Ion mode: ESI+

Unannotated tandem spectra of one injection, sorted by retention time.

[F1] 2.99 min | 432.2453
strong (>30%): 89.0587 133.0869 432.2452
medium (5-30%): 87.0405 101.0581 166.0917 177.1106 221.1399 247.1327 261.1316 305.1762 349.1848 393.2082 405.2153

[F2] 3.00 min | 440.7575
strong (>30%): 89.0592 133.0872 432.2487 432.7463
medium (5-30%): 166.0928 177.1144 207.0505 233.0676 251.0854 335.1892 349.1951 393.2114 410.2284 418.2129

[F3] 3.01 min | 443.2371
strong (>30%): 443.2360
medium (5-30%): 440.7289
weak (<5%): 89.0604 133.0872 177.1143 291.1630 405.2199 410.2321 432.2505 432.7440 433.2484 440.2294 441.2341 441.2714

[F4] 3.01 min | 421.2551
strong (>30%): 89.0587 133.0854 177.1128
medium (5-30%): 87.0427 101.0609 161.0977 167.0686 173.0578 195.1207 205.0891 214.1304 217.0862 235.0940 239.1466

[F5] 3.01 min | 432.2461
strong (>30%): 89.0579 133.0857 393.2118
medium (5-30%): 101.0566 134.0892 145.0839 177.1139 188.1034 217.1002 291.1574 305.1569 349.1859 361.1807 405.2136

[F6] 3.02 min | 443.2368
strong (>30%): 443.2347
medium (5-30%): 432.2432 440.7297
weak (<5%): 89.0587 133.0865 210.1183 215.1270 225.1222 269.1486 405.2219 410.2384 440.2259 441.2307 441.7338

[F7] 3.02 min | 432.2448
strong (>30%): 89.0581 133.0874 305.1604
medium (5-30%): 101.0571 131.0701 166.0887 177.1088 217.1033 231.0477 349.1818 361.1830 397.1323 405.2002 432.2494

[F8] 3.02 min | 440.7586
strong (>30%): 89.0584 133.0875 432.2476
medium (5-30%): 134.0859 135.0787 145.0165 177.1133 207.0548 269.1512 302.1130 393.2096 418.7175 421.7795 432.7403

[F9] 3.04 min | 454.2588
strong (>30%): 89.0586 133.0836 394.2125 454.2576
medium (5-30%): 166.0916 172.0903 177.1115 217.1066 247.1392 305.1604 313.1875 405.2171 406.2033 451.2380

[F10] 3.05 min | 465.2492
strong (>30%): 465.2486
medium (5-30%): 462.2408 462.7418 463.2452
weak (<5%): 89.0583 133.0860 247.1356 291.1581 349.1831 393.2103 437.2343 454.2588 454.7594 463.7437

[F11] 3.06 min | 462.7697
strong (>30%): 89.0586 133.0853 177.1131 440.2315 454.2598 454.7582
medium (5-30%): 87.0436 269.1464 277.1020 291.1620 393.2041 443.2697 449.2486 461.2035

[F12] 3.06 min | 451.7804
strong (>30%): 89.0584 133.0852 349.1827 393.2073
medium (5-30%): 177.1112 216.1150 236.1453 247.1333 258.1569 405.2122 437.2336 438.2377 443.2654 449.2360

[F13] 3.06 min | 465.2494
strong (>30%): 465.2488
medium (5-30%): 454.2563 462.2396 462.7413 463.2432
weak (<5%): 89.0583 133.0852 172.0920 173.0796 225.1211 291.1623 349.1816 393.2130 454.7651

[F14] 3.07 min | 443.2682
strong (>30%): 89.0587 133.0853 177.1120
medium (5-30%): 87.0436 101.0575 145.0870 155.0946 161.1000 170.1064 221.1364 236.1429 280.1697 283.1747 440.7288

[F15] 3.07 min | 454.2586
strong (>30%): 89.0584 133.0850
medium (5-30%): 107.0691 177.1131 217.1094 225.1246 247.1377 261.1258 349.1860 393.2122 437.2343 449.2439 451.2294 454.2591

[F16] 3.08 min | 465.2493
strong (>30%): 465.2486
medium (5-30%): 89.0592 133.0868 454.2594 462.2404 462.7432
weak (<5%): 177.1095 335.1904 393.2075 437.2401 440.2213 454.7596 455.2566 463.2460

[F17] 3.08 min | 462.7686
strong (>30%): 89.0582 133.0850 177.1116 205.1200 443.2668
medium (5-30%): 87.0420 199.1305 305.1464 349.1858 361.1820 377.2399 401.7418 440.7260 454.2607

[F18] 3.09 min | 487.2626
strong (>30%): 487.2633
medium (5-30%): 476.2715 484.2547 484.7548
weak (<5%): 89.0591 133.0841 261.1308 349.1806 393.2128 437.2366 476.7745 477.2801 477.7792 485.2576

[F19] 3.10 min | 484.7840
strong (>30%): 89.0579 133.0870 476.2701 476.7728
medium (5-30%): 177.1121 207.0570 261.1294 277.1019 291.1602 405.2065 437.2354 465.2808 477.2730 483.2498

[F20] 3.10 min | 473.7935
strong (>30%): 89.0583 133.0855 177.1100 393.2078 437.2358
medium (5-30%): 87.0448 188.1011 258.1567 261.1286 305.1590 327.1967 405.2118 449.2204 472.2398

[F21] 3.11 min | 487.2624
strong (>30%): 487.2621
medium (5-30%): 476.2706 484.2539 484.7550
weak (<5%): 89.0584 133.0849 177.1118 269.1458 349.1760 393.2053 476.7731 481.2630 485.2582 485.7614

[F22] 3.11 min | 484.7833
strong (>30%): 89.0598 133.0872 247.1333 454.2564 476.2720 476.7790
medium (5-30%): 177.1121 257.0373 317.1535 462.2367 473.7981 477.2820 483.2246 483.2527

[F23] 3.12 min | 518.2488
strong (>30%): 487.2568 495.2445 495.7504
medium (5-30%): 123.0430 181.0602 233.0556 237.0685 366.1434 439.1136 484.2537 484.7612 487.7723 488.2673 496.2480

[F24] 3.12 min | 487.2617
strong (>30%): 487.2618
medium (5-30%): 89.0581 133.0860 476.2706 484.2549 484.7567
weak (<5%): 177.1134 194.1036 349.1833 476.7695 477.2761 481.2601 485.2513 485.7509

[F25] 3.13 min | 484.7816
strong (>30%): 89.0591 133.0836 476.2732 476.7704
medium (5-30%): 134.0858 145.0898 163.0291 189.0503 239.1403 251.0832 393.2158 462.7492 476.3122 483.2530

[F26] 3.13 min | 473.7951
strong (>30%): 89.0587 133.0839
medium (5-30%): 87.0414 166.0896 177.1125 247.0876 269.1445 349.1793 361.1906 393.2115 449.2466 465.2835 465.7874 471.2487

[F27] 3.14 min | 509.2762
strong (>30%): 509.2757
medium (5-30%): 89.0593 181.0499 498.2846 506.2655 506.7666
weak (<5%): 133.0886 177.1099 199.0591 343.1064 393.2108 437.2363 498.7867 507.2704

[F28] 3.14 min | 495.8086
strong (>30%): 89.0583 133.0860 177.1128 393.2059 437.2329 481.2611
medium (5-30%): 101.0591 188.0986 258.1518 269.1461 487.2960 493.2622 494.2522 495.8095

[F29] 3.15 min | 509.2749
strong (>30%): 509.2750
medium (5-30%): 181.0491 498.2838 506.2668 506.7685 507.2678
weak (<5%): 89.0590 133.0851 177.1127 343.1002 437.2432 481.2615 498.7851 507.7735

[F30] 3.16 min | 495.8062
strong (>30%): 89.0583 133.0856 493.2603
medium (5-30%): 90.0639 177.1148 188.1064 283.1823 313.1727 361.1790 393.2058 415.2629 481.2577 487.2922 487.7885

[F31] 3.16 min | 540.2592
strong (>30%): 509.2751 517.2532 537.2333 538.2463
medium (5-30%): 109.0328 207.0430 277.1002 331.1499 385.1765 401.4807 465.1423 506.2621 517.3388 517.7645

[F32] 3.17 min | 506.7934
strong (>30%): 89.0584 133.0854 177.1101 498.2845 498.7860
medium (5-30%): 87.0430 163.0244 181.0495 189.0430 221.1362 251.1588 327.2094 481.2689 484.2416

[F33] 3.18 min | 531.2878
strong (>30%): 531.2887
medium (5-30%): 520.2984 528.2767 528.7814
weak (<5%): 89.0589 133.0847 177.1158 247.1334 269.1464 520.7993 521.2960 525.2897 529.2807 529.7775

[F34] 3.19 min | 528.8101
strong (>30%): 89.0574 133.0853 177.1118 393.2155 520.2976 520.7997
medium (5-30%): 207.0507 225.1185 261.1356 313.1677 335.1866 349.1862 437.2349 525.2944

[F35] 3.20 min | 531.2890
strong (>30%): 531.2870
medium (5-30%): 133.0846 528.2789 528.7842
weak (<5%): 89.0591 177.1119 277.0998 374.1912 393.2162 437.2363 520.3013 520.7957 521.3047 529.2834

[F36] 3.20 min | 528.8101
strong (>30%): 89.0607 133.0862 520.3016 520.8015
medium (5-30%): 87.0411 233.0663 305.1558 393.2085 437.2406 493.2705 498.2877 506.7292 509.3127 521.3027

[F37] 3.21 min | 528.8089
strong (>30%): 89.0578 101.0578 133.0847 177.1128 221.1359 236.1403 520.2961 520.8007
medium (5-30%): 262.0984 320.8310 321.1185 357.2133 383.2126 511.2942

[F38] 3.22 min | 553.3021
strong (>30%): 553.3018
medium (5-30%): 542.3139 542.8123 550.2924 550.7927 551.3010
weak (<5%): 89.0597 133.0872 177.1082 210.1263 313.1756 335.1832 537.2858 543.3140

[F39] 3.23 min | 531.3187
strong (>30%): 89.0587 133.0859 177.1168 528.7762
medium (5-30%): 101.0606 131.0710 215.1283 221.1482 327.2003 371.2289 415.2614 503.3092 528.2761 529.2744

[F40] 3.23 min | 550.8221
strong (>30%): 89.0590 133.0853 177.1128 542.3090 542.8101 549.2884
medium (5-30%): 145.0897 207.0573 217.1001 284.9995 437.2307 493.2534 543.8099 549.2280

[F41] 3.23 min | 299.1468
strong (>30%): 299.1473
medium (5-30%): 133.0603 139.0819 149.0094 157.1024 160.1001 181.0916 186.0982 210.9702 215.0164 229.0217 256.1093 274.1243 289.1525

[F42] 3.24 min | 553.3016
strong (>30%): 553.3012
medium (5-30%): 542.3112 542.8130 550.2931 550.7906
weak (<5%): 89.0596 177.1180 233.0827 449.2377 525.2855 543.3126 551.2169 551.2804 551.3323

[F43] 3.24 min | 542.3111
strong (>30%): 89.0585 133.0867 539.2465 540.2505 542.3094
medium (5-30%): 134.0885 177.1091 188.1038 349.1809 393.2103 437.2299 449.2345 531.3266 537.2873

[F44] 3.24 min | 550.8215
strong (>30%): 89.0595 133.0845 144.0755 177.1113 189.0461 291.1633 481.2545 542.3087 542.8127
medium (5-30%): 207.0826 437.2387 525.2904 534.2679 549.1805

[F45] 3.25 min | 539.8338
strong (>30%): 89.0585 133.0842 177.1143 437.2408 477.2451
medium (5-30%): 187.0937 210.1208 221.1343 291.1633 349.1892 525.2837 531.3151 538.2318 538.2775

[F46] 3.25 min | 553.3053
strong (>30%): 553.3030
medium (5-30%): 89.0612 133.0837 177.1145 542.3077 550.2943 550.7975 551.2977
weak (<5%): 87.0429 101.0599 145.0883 221.1384 415.2525 542.8160

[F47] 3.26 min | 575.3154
strong (>30%): 575.3136
medium (5-30%): 564.3219 564.8286 572.3088 572.8036
weak (<5%): 147.0356 177.1161 233.0653 481.2671 525.3054 542.3137 565.3151 573.3177 573.8079

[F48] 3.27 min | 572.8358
strong (>30%): 89.0597 133.0890 335.1814 433.1685 437.2384 481.2700 542.3079 564.3281 564.8281
medium (5-30%): 177.1142 311.1952 401.2228 446.2266 565.3233

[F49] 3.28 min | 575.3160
strong (>30%): 575.3151
medium (5-30%): 564.3254 564.8243 572.3068 572.8230
weak (<5%): 89.0572 90.0612 133.0853 177.1125 232.1291 494.2629 572.0277 573.3322 573.8153

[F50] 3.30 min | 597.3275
strong (>30%): 597.3284
medium (5-30%): 89.0577 481.2622 586.3345 586.8375 594.3231 594.8352 595.3339
weak (<5%): 90.0644 133.0862 251.0872 383.1787 511.4163 587.3409

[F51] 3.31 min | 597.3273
strong (>30%): 597.3300
medium (5-30%): 133.0834 586.3387 587.3378 594.3207 594.8433 595.3558
weak (<5%): 161.0593 247.1373 335.1790 481.2592 586.8588 595.2612 595.3231

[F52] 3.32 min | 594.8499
strong (>30%): 133.0852 158.8839 177.1134 183.0830 221.0523 236.0661 349.1786 393.2064 511.7041 570.8068 586.3314 587.3403 593.2767 593.3204

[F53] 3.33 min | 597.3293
strong (>30%): 597.3295
medium (5-30%): 89.0591 133.0835 234.0697 239.1530 341.1607 371.2259 423.2368 491.9742 542.3237 586.8458 594.3240 594.8285 595.3412

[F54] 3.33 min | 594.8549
strong (>30%): 89.0588 133.0850 177.1108 586.3375 586.8540
medium (5-30%): 124.0777 221.1338 239.1156 327.2086 446.2584 493.2688 523.0226 571.4037 593.3206

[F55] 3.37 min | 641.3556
strong (>30%): 639.3414 641.3597
medium (5-30%): 151.0390 295.0986 351.9538 359.0762 445.1432 537.2830 586.8084 602.0291 613.3223 630.8694 638.3187 638.8486

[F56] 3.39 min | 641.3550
strong (>30%): 641.3560
medium (5-30%): 133.0844 151.0374 217.0834 313.6827 370.0754 435.2329 518.1789 595.7561 630.3622 638.2225 638.2944 638.8577 639.4178

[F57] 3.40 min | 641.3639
strong (>30%): 89.0616 177.1141 181.0484 196.0929 254.0009 289.1735 313.0917 334.6945 367.1549 469.2089 542.1315 630.3752 630.8500 638.3544

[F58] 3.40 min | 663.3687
strong (>30%): 663.3655
medium (5-30%): 87.0436 121.0658 139.0727 221.1463 321.1820 417.1511 481.0933 561.7104 622.0186 660.3552 660.8629 661.3754 661.7004

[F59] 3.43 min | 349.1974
strong (>30%): 349.1995
medium (5-30%): 100.0806 140.1440 165.0313 190.1173 204.0908 205.0111 233.1383 241.0255 248.0949 275.1585 331.1854 347.1263 347.1851

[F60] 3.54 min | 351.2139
strong (>30%): 351.2159
medium (5-30%): 125.0892 153.0879 349.1686 349.1977
weak (<5%): 121.1025 155.0530 185.0622 208.0679 236.9695 277.1370 283.0817 310.0245 333.2078
